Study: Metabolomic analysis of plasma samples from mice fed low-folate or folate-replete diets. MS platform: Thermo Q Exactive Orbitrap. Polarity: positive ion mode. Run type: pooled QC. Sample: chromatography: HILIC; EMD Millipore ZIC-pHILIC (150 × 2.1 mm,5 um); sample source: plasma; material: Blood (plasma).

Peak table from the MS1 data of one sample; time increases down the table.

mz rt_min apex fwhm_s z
387.153 5.71 6.3e4 18 -
71.085 5.71 5.3e4 31 -
209.129 5.71 4.5e4 18 -
245.113 5.71 4.1e4 19 -
94.065 5.71 3.8e4 29 -
211.144 5.71 3.8e4 23 -
129.105 5.73 1.1e5 10 -
210.080 5.73 8.2e4 15 -
91.107 5.73 4.8e4 11 -
146.060 5.73 4.7e4 32 -
131.163 5.73 4.1e4 16 -
156.110 5.73 4.0e4 9 -
138.116 5.75 1.2e5 17 -
133.099 5.75 6.8e4 13 -
145.979 5.75 4.9e4 30 -
353.936 5.75 4.8e4 36 -
137.082 5.75 4.7e4 6 -
116.107 5.75 4.0e4 23 -
217.068 5.77 1.1e5 17 -
448.350 5.77 5.9e4 7 -
163.098 5.77 5.6e4 25 -
318.170 5.77 4.9e4 32 -
230.118 5.77 4.8e4 54 -
173.081 5.77 4.7e4 23 -
370.233 5.79 1.8e5 41 -
85.028 5.79 1.2e5 6 -
186.149 5.79 7.4e4 43 -
173.129 5.81 7.9e4 40 -
111.117 5.81 6.0e4 38 -
134.106 5.81 5.9e4 17 -
209.069 5.81 5.5e4 37 -
72.081 5.81 4.4e4 31 -
184.133 5.81 4.2e4 32 -
164.092 5.83 6.7e4 31 -
216.123 5.83 5.1e4 15 -
164.071 5.83 4.7e4 10 -
315.253 5.83 4.5e4 12 -
204.132 5.85 1.7e5 17 -
204.112 5.85 1.5e5 11 -
221.092 5.85 1.0e5 13 -
214.107 5.85 5.6e4 14 -
141.091 5.85 5.4e4 24 -
406.222 5.85 5.2e4 13 -
149.082 5.85 4.7e4 22 -
140.107 5.85 4.6e4 10 -
95.062 5.85 4.3e4 6 -
288.144 5.85 4.3e4 14 -
187.058 5.87 7.6e4 17 -
196.097 5.87 6.0e4 20 -
149.027 5.87 5.0e4 17 -
424.186 5.87 4.7e4 11 -
184.097 5.87 4.6e4 17 -
159.157 5.87 4.5e4 18 -
85.028 5.89 1.7e5 6 -
250.988 5.89 1.2e5 88 -
212.017 5.89 1.0e5 5 -
116.017 5.89 6.6e4 58 -
240.123 5.89 6.4e4 41 -
155.118 5.89 4.3e4 11 -
204.113 5.91 2.1e5 20 -
380.173 5.91 8.7e4 49 -
100.039 5.91 6.4e4 29 -
240.171 5.91 4.6e4 38 -
370.186 5.91 4.4e4 10 -
121.028 5.93 1.3e5 18 -
167.082 5.93 1.1e5 79 -
204.200 5.93 9.2e4 16 -
251.185 5.93 5.4e4 30 -
110.060 5.93 5.1e4 38 -
160.133 5.93 4.7e4 10 -
248.164 5.95 5.7e4 63 -
211.108 5.95 5.6e4 8 -
89.079 5.95 5.0e4 23 -
413.266 5.95 4.0e4 12 -
112.051 5.97 2.3e5 14 -
240.142 5.97 1.6e5 86 -
172.170 5.97 1.3e5 23 -
135.107 5.97 7.4e4 11 -
249.123 5.97 6.0e4 59 -
338.341 5.97 5.7e4 38 -
115.087 5.97 5.0e4 23 -
145.050 5.99 2.9e5 16 -
271.140 5.99 1.9e5 19 -
84.044 5.99 1.7e5 22 -
100.112 5.99 1.1e5 34 -
205.121 5.99 1.0e5 14 -
186.113 5.99 9.2e4 36 -
147.081 5.99 5.8e4 25 -
209.154 5.99 4.8e4 16 -
116.071 6.01 3.1e5 18 -
225.123 6.01 7.6e4 117 -
314.179 6.01 6.3e4 34 -
90.055 6.01 4.6e4 19 -
474.893 6.03 7.7e4 38 -
395.919 6.03 7.6e4 23 -
191.160 6.03 6.4e4 19 -
205.120 6.03 6.1e4 19 -
397.915 6.03 5.8e4 31 -
123.081 6.03 5.5e4 65 -
134.118 6.03 5.4e4 11 -
247.160 6.03 4.7e4 10 -
154.061 6.03 3.7e4 19 -
97.991 6.05 5.2e4 22 -
288.144 6.05 5.1e4 16 -
211.097 6.05 4.6e4 12 -
212.176 6.07 2.6e5 10 -
168.090 6.07 2.0e5 16 -
118.080 6.07 1.3e5 17 -
161.096 6.07 1.1e5 64 -
228.232 6.07 9.7e4 64 -
336.180 6.07 8.1e4 36 -
115.123 6.07 7.6e4 58 -
106.086 6.07 7.5e4 24 -
506.205 6.07 6.9e4 10 -
152.071 6.07 6.2e4 105 -
171.100 6.07 5.7e4 17 -
319.166 6.07 5.4e4 16 -
331.201 6.07 4.7e4 35 -
132.142 6.07 4.6e4 11 -
73.076 6.07 4.5e4 6 -
234.185 6.07 4.3e4 10 -
85.076 6.09 2.5e5 12 -
422.184 6.09 9.4e4 69 -
119.085 6.09 8.5e4 14 -
168.077 6.09 6.2e4 25 -
184.064 6.09 6.0e4 7 -
182.081 6.09 5.7e4 8 -
169.072 6.09 5.1e4 22 -
216.058 6.09 4.9e4 7 -
133.108 6.09 4.9e4 8 -
195.113 6.09 4.7e4 17 -
315.253 6.09 4.7e4 14 -
122.096 6.09 4.6e4 10 -
170.093 6.09 4.5e4 12 -
144.077 6.09 3.9e4 16 -
113.090 6.11 7.7e4 183 -
132.097 6.11 7.6e4 11 -
105.074 6.11 4.9e4 17 -
125.096 6.11 4.8e4 26 -
394.046 6.11 4.7e4 6 -
118.119 6.13 1.4e5 11 -
138.116 6.13 1.3e5 17 -
371.315 6.13 1.0e5 14 -
251.000 6.13 1.0e5 47 -
394.189 6.13 9.7e4 72 -
220.182 6.13 8.1e4 26 -
504.861 6.13 8.0e4 171 -
231.134 6.13 7.3e4 36 -
71.085 6.13 6.1e4 40 -
135.117 6.13 5.1e4 28 -
229.155 6.13 5.1e4 12 -
187.144 6.13 4.4e4 11 -
130.123 6.13 3.8e4 8 -
212.078 6.15 1.5e5 22 -
118.092 6.15 1.4e5 16 -
156.077 6.15 1.2e5 44 -
159.028 6.15 1.2e5 14 -
420.332 6.15 1.1e5 71 -
245.149 6.15 7.8e4 103 -
169.086 6.15 6.8e4 85 -
102.063 6.15 5.6e4 14 -
318.300 6.15 5.0e4 28 -
184.097 6.15 4.7e4 7 -
164.067 6.15 4.2e4 20 -
314.160 6.15 4.1e4 12 -
332.096 6.17 1.8e5 13 -
118.094 6.17 1.0e5 17 -
521.330 6.17 7.3e4 10 -
280.121 6.17 7.0e4 30 -
128.107 6.17 6.3e4 36 -
277.180 6.17 5.9e4 30 -
168.066 6.17 5.5e4 16 -
131.962 6.17 5.5e4 29 -
387.153 6.17 5.4e4 7 -
252.159 6.17 4.1e4 18 -
150.121 6.19 7.5e4 25 -
536.166 6.19 7.1e4 41 -
192.138 6.19 6.8e4 71 -
188.092 6.19 6.4e4 40 -
91.107 6.19 6.3e4 13 -
181.097 6.19 6.3e4 84 -
134.106 6.19 5.4e4 16 -
138.043 6.21 1.7e5 17 -
502.157 6.21 1.0e5 13 -
145.979 6.21 7.5e4 81 -
98.060 6.21 7.1e4 59 -
313.052 6.21 7.1e4 11 -
220.133 6.23 1.0e5 23 -
559.150 6.23 9.6e4 11 -
278.903 6.23 7.1e4 76 -
166.117 6.23 5.9e4 233 -
182.085 6.25 1.3e5 10 -
212.897 6.25 1.1e5 12 -
134.081 6.25 8.4e4 16 -
244.933 6.25 8.2e4 72 -
136.097 6.25 8.1e4 13 -
118.096 6.25 6.7e4 12 -
153.102 6.25 6.4e4 5 -
148.060 6.25 6.2e4 13 -
133.101 6.25 6.0e4 52 -
261.160 6.25 5.3e4 23 -
127.106 6.25 4.9e4 43 -
252.997 6.25 4.7e4 14 -
211.108 6.25 4.6e4 8 -
123.964 6.27 2.1e5 167 -
128.071 6.27 1.7e5 24 -
212.068 6.27 7.8e4 22 -
169.122 6.27 7.3e4 53 -
452.322 6.27 7.0e4 66 -
810.599 6.27 6.6e4 35 -
138.103 6.27 6.1e4 29 -
328.202 6.27 5.6e4 14 -
150.092 6.27 5.1e4 7 -
89.079 6.27 5.0e4 17 -
118.101 6.27 5.0e4 7 -
113.060 6.27 4.6e4 12 -
473.178 6.29 2.2e5 10 -
416.028 6.29 8.8e4 46 -
155.082 6.29 7.3e4 65 -
139.076 6.29 6.9e4 19 -
222.113 6.29 6.5e4 113 -
184.108 6.29 6.3e4 34 -
395.919 6.29 5.5e4 12 -
246.134 6.29 5.5e4 34 -
410.184 6.29 5.2e4 14 -
182.081 6.29 4.9e4 14 -
84.081 6.29 4.7e4 22 -
73.076 6.29 4.5e4 11 -
212.127 6.31 1.6e5 23 -
434.334 6.31 1.3e5 348 -
421.322 6.31 8.1e4 28 -
152.063 6.31 7.4e4 17 -
119.086 6.31 7.0e4 24 -
151.057 6.31 7.0e4 16 -
248.164 6.31 6.0e4 34 -
90.055 6.31 4.6e4 6 -
210.113 6.33 9.6e4 42 -
166.123 6.33 9.3e4 144 -
98.984 6.33 7.2e4 56 -
237.170 6.33 5.6e4 10 -
194.081 6.33 5.5e4 10 -
235.169 6.33 5.2e4 38 -
331.201 6.33 4.5e4 7 -
212.081 6.35 2.4e5 40 -
188.061 6.35 1.4e5 14 -
336.193 6.35 9.6e4 31 -
152.082 6.35 7.5e4 32 -
438.179 6.35 5.9e4 46 -
124.112 6.35 5.3e4 14 -
139.112 6.35 4.8e4 14 -
145.986 6.37 3.1e5 376 -
212.076 6.37 1.3e5 26 -
185.165 6.37 1.2e5 24 -
140.045 6.37 1.1e5 22 -
326.844 6.37 8.8e4 24 -
157.072 6.37 8.0e4 12 -
255.005 6.37 6.6e4 11 -
245.113 6.37 5.7e4 13 -
212.149 6.37 4.4e4 6 -
130.065 6.39 1.9e5 10 -
194.022 6.39 1.6e5 13 -
160.076 6.39 1.2e5 16 -
211.981 6.39 1.2e5 8 -
253.007 6.39 1.2e5 17 -
421.200 6.39 9.9e4 37 -
107.065 6.39 9.0e4 10 -
212.139 6.39 7.4e4 12 -
500.890 6.39 7.4e4 31 -
462.146 6.39 6.6e4 106 -
166.053 6.39 5.7e4 34 -
228.036 6.39 5.6e4 11 -
125.096 6.39 5.5e4 30 -
155.118 6.39 4.9e4 13 -
158.068 6.41 3.1e5 13 -
188.062 6.41 2.1e5 19 -
212.115 6.41 1.1e5 41 -
206.095 6.41 9.1e4 19 -
188.000 6.41 6.9e4 14 -
587.307 6.41 6.1e4 13 -
154.051 6.41 4.6e4 16 -
155.069 6.43 2.7e5 16 -
265.035 6.43 8.1e4 13 -
446.167 6.43 7.5e4 10 -
150.107 6.43 5.2e4 8 -
234.185 6.43 5.1e4 11 -
230.118 6.43 4.4e4 7 -
130.065 6.45 1.9e5 11 -
117.057 6.45 1.1e5 17 -
189.067 6.45 1.0e5 20 -
115.054 6.45 9.5e4 17 -
224.128 6.45 5.8e4 11 -
216.095 6.45 4.8e4 11 -
190.117 6.45 4.7e4 19 -
91.054 6.45 4.7e4 43 -
211.144 6.45 4.6e4 11 -
409.187 6.47 1.8e5 12 -
267.134 6.47 1.5e5 20 -
147.063 6.47 1.3e5 18 -
142.065 6.47 9.8e4 12 -
145.084 6.47 9.4e4 20 -
228.123 6.47 8.6e4 38 -
246.134 6.47 5.9e4 6 -
134.071 6.47 5.1e4 8 -
295.165 6.47 4.0e4 17 -
384.221 6.49 1.6e5 80 -
416.185 6.49 1.4e5 19 -
226.107 6.49 1.2e5 105 -
759.571 6.49 1.2e5 26 -
160.097 6.49 8.4e4 12 -
460.149 6.49 7.6e4 14 -
123.117 6.49 6.3e4 16 -
240.123 6.49 5.7e4 34 -
149.020 6.49 5.2e4 8 -
152.107 6.49 4.9e4 17 -
401.247 6.51 9.4e4 65 -
283.074 6.51 7.2e4 19 -
71.085 6.51 5.4e4 6 -
253.180 6.51 4.6e4 6 -
155.045 6.53 1.5e5 22 -
282.119 6.55 2.1e5 14 -
366.210 6.55 9.9e4 52 -
424.186 6.55 6.5e4 49 -
140.071 6.55 6.3e4 35 -
154.134 6.55 5.4e4 19 -
139.075 6.55 3.7e4 10 -
185.092 6.57 8.9e4 80 -
236.081 6.57 5.9e4 18 -
243.134 6.57 5.5e4 25 -
149.071 6.57 5.5e4 25 -
788.611 6.57 5.2e4 12 -
151.050 6.57 4.2e4 6 -
210.899 6.59 1.2e5 175 -
394.046 6.59 5.5e4 7 -
141.102 6.59 5.1e4 5 -
234.149 6.59 5.0e4 10 -
336.147 6.59 4.3e4 13 -
164.067 6.61 6.0e4 19 -
258.153 6.61 5.2e4 11 -
212.132 6.61 4.9e4 10 -
288.144 6.61 4.7e4 11 -
212.015 6.63 2.8e5 18 -
249.185 6.63 8.8e4 43 -
212.118 6.63 8.5e4 12 -
135.107 6.63 6.9e4 18 -
175.148 6.63 5.9e4 42 -
90.055 6.63 5.0e4 23 -
469.938 6.63 4.9e4 19 -
135.117 6.63 4.2e4 20 -
127.075 6.63 4.1e4 7 -
434.038 6.65 1.2e5 124 -
124.076 6.65 6.0e4 14 -
249.123 6.65 5.8e4 16 -
117.066 6.65 5.2e4 22 -
189.123 6.65 4.7e4 16 -
231.170 6.67 1.6e5 20 -
266.075 6.67 1.1e5 14 -
200.128 6.67 6.9e4 62 -
536.166 6.67 6.7e4 26 -
196.109 6.67 5.7e4 11 -
147.076 6.67 5.6e4 31 -
224.128 6.67 3.8e4 6 -
519.116 6.69 9.4e4 19 -
126.055 6.69 8.6e4 59 -
172.061 6.69 7.7e4 16 -
130.061 6.69 7.4e4 12 -
194.129 6.69 6.8e4 25 -
112.076 6.69 6.5e4 34 -
186.076 6.69 6.3e4 18 -
184.108 6.69 5.9e4 22 -
212.122 6.69 5.6e4 16 -
486.281 6.69 4.7e4 17 -
189.087 6.71 2.2e5 16 -
196.072 6.71 1.6e5 16 -
211.069 6.71 1.5e5 13 -
204.087 6.71 7.6e4 25 -
229.155 6.71 7.4e4 36 -
139.018 6.71 6.6e4 10 -
147.081 6.71 5.1e4 10 -
173.081 6.71 4.9e4 26 -
338.161 6.71 4.9e4 16 -
141.091 6.71 4.5e4 6 -
196.080 6.71 3.7e4 17 -
245.113 6.73 5.7e4 18 -
518.901 6.73 5.6e4 26 -
268.104 6.73 5.4e4 18 -
127.087 6.73 5.1e4 8 -
142.123 6.73 5.0e4 17 -
184.097 6.73 4.7e4 13 -
113.132 6.73 4.3e4 7 -
186.124 6.75 3.1e5 161 -
455.180 6.75 1.8e5 14 -
119.016 6.75 1.6e5 12 -
252.997 6.75 7.3e4 18 -
182.118 6.75 5.0e4 12 -
241.118 6.75 4.3e4 19 -
617.179 6.77 2.4e5 71 -
396.168 6.77 8.9e4 72 -
134.081 6.77 7.7e4 13 -
262.144 6.77 6.8e4 7 -
395.919 6.77 6.3e4 41 -
